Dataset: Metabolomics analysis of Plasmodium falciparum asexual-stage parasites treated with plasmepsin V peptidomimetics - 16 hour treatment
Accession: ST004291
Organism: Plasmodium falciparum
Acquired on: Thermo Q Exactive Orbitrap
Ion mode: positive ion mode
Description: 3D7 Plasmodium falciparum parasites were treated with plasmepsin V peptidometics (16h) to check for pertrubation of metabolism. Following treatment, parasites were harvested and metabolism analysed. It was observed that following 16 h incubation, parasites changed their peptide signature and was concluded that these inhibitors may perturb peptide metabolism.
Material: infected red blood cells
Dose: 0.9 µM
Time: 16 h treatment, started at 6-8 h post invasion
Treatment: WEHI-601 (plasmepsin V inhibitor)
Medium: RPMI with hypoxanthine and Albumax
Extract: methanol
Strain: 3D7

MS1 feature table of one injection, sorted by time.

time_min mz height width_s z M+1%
28.55 235.119 1.7e5 23 - -
28.55 948.768 4.4e4 10 - -
28.55 185.042 4.3e4 18 - -
28.55 257.099 3.6e4 12 - -
28.57 304.248 5.7e4 46 - -
28.57 294.206 4.5e4 5 - -
28.57 1011.266 4.3e4 21 - -
28.57 138.066 3.6e4 20 - -
28.58 885.793 4.0e4 7 - -
28.58 475.872 3.5e4 10 - -
28.60 748.328 4.7e4 4 - -
28.62 196.133 3.7e4 7 - -
28.62 340.340 3.6e4 8 - -
28.63 118.086 5.1e4 78 - -
28.65 813.681 3.9e4 43 - -
28.70 148.039 4.1e4 11 - -
28.71 413.289 3.9e4 8 - -
28.71 126.027 3.7e4 20 - -
28.73 343.305 6.0e4 7 - -
28.76 528.856 3.6e4 6 - -
28.79 130.966 1.1e5 24 - -
28.79 235.912 4.2e4 15 - -
28.79 156.081 4.1e4 16 - -
28.79 124.097 4.1e4 30 - -
28.79 233.914 3.9e4 19 - -
28.81 717.328 3.6e4 8 - -
28.83 592.800 5.9e4 33 - -
28.86 132.964 4.6e4 13 - -
28.88 927.784 3.6e4 3 - -
28.89 1147.728 4.9e4 6 - -
28.92 453.410 5.4e4 6 - -
28.92 317.172 4.1e4 4 - -
28.92 568.872 3.6e4 7 - -
28.94 138.055 3.8e4 7 - -
28.94 340.180 3.8e4 26 - -
29.02 340.338 4.2e4 20 - -
29.04 251.164 9.8e4 5 - -
29.04 1011.767 4.4e4 12 - -
29.04 132.965 4.2e4 5 - -
29.04 349.264 4.2e4 5 - -
